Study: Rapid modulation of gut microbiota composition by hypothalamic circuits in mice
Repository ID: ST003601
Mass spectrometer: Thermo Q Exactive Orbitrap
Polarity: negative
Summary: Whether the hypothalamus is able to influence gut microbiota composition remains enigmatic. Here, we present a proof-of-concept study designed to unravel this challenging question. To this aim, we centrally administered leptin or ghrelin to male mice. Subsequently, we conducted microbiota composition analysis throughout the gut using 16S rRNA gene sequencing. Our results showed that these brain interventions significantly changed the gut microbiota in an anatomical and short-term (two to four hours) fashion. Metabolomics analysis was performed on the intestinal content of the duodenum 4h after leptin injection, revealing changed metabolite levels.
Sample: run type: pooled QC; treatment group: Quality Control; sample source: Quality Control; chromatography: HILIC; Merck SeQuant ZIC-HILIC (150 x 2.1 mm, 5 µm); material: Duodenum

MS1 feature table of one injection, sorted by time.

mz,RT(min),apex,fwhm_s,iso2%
187.098,26.95,4.1e4,74,-
170.885,27.01,1.1e5,122,-
209.935,27.01,5.2e4,87,-
225.000,27.01,4.4e4,58,-
165.031,27.01,3.6e4,48,-
666.163,27.01,3.3e4,74,-
160.880,27.01,3.0e4,29,-
178.844,27.01,2.4e4,26,-
91.028,27.06,3.5e5,26,-
181.948,27.06,7.9e4,99,-
237.950,27.06,7.7e4,80,-
146.047,27.06,7.4e4,112,-
94.012,27.06,5.4e4,115,-
182.924,27.06,4.6e4,48,-
286.912,27.06,4.1e4,109,-
279.233,27.06,4.1e4,131,-
160.898,27.06,3.2e4,26,-
208.935,27.12,3.6e5,176,-
187.853,27.12,9.6e4,80,-
187.942,27.12,8.1e4,148,-
188.934,27.12,6.5e4,96,-
187.935,27.12,6.4e4,167,-
158.992,27.12,4.1e4,26,-
243.010,27.12,3.4e4,35,-
125.874,27.12,3.1e4,32,-
91.022,27.22,5.7e4,83,-
146.984,27.28,9.2e4,45,-
183.005,27.28,5.7e4,51,-
319.827,27.28,2.9e4,16,-
176.844,27.28,2.7e4,26,-
75.009,27.33,3.3e5,218,-
172.959,27.33,1.6e5,138,-
187.870,27.33,9.1e4,122,-
214.892,27.33,8.5e4,225,-
183.001,27.33,8.2e4,26,-
191.863,27.33,4.9e4,180,-
247.989,27.33,4.4e4,51,-
453.285,27.33,4.3e4,38,-
188.859,27.33,4.1e4,112,-
98.026,27.33,3.8e4,26,-
